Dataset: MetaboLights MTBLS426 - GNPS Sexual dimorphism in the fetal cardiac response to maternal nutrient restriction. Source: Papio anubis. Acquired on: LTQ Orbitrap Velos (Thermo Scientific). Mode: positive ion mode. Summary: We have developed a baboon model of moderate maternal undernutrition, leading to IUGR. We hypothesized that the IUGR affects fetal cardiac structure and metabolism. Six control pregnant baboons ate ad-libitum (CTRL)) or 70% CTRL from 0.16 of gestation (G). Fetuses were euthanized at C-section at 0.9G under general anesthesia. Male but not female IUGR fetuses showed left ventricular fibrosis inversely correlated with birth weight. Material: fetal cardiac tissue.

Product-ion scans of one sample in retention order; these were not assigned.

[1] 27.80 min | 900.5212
**dominant, over 25%** 341.394,640.684,697.596,715.645,866.698,868.691,882.660
**intermediate, 5 to 25%** 425.412,639.719,679.778,681.626,840.704,841.715,864.717

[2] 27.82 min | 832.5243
**dominant, over 25%** 691.655,814.660
**intermediate, 5 to 25%** 184.027,341.367,655.651,673.678,702.608,771.604,773.548,796.637,798.722
**minor, up to 5%** 392.358,676.653,778.672

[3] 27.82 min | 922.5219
**dominant, over 25%** 184.073
**intermediate, 5 to 25%** 109.064,341.304,383.314,395.315,467.372,477.357,519.366,549.375
**minor, up to 5%** 107.049,207.998,310.311,425.324,739.518

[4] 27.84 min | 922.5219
**dominant, over 25%** 341.353,465.475,477.447,491.566,519.585,531.551,549.554,588.561,606.563,642.578,690.523,762.607,781.739,904.604

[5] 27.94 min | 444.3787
**dominant, over 25%** 311.376,426.322,427.442
**intermediate, 5 to 25%** 177.114,304.251,309.321,332.393,354.303,365.696,383.205,385.258,388.282,429.191,435.850

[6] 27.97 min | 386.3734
**dominant, over 25%** 368.343,369.369
**intermediate, 5 to 25%** 120.010,137.129,205.020,232.128,326.328,327.311,331.226,341.244,344.270,344.954,351.334,378.097

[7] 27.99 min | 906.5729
**dominant, over 25%** 716.566,717.553,746.583,754.645,760.560,888.672
**intermediate, 5 to 25%** 392.382,506.436,622.495,674.632,688.540,728.611,734.666,872.652

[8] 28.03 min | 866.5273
**dominant, over 25%** 184.073
**intermediate, 5 to 25%** 185.077,341.304,342.307,343.312,440.346,535.391,564.398,565.400,681.504
**minor, up to 5%** 173.081,534.389,725.515,807.481

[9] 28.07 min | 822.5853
**dominant, over 25%** 650.608,704.622,772.741,790.696,804.720
**intermediate, 5 to 25%** 184.078,637.652,681.658,724.679,754.738,786.849
**minor, up to 5%** 364.444,366.345,763.734

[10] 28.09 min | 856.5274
**dominant, over 25%** 639.557,697.566,715.569,822.618,838.584
**intermediate, 5 to 25%** 341.309,657.623,679.686,780.601,797.603,802.700,804.572,813.640,820.614

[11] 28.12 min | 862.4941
**dominant, over 25%** 437.497,578.524,624.511,630.520,721.631,844.635
**intermediate, 5 to 25%** 183.973,339.302,477.491,483.388,580.449,644.640,803.772,826.683

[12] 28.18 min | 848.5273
**dominant, over 25%** 392.325,676.548,730.588,798.660,816.678,830.622
**intermediate, 5 to 25%** 183.948,294.280,297.199,457.287,688.523,707.537,780.648,812.639
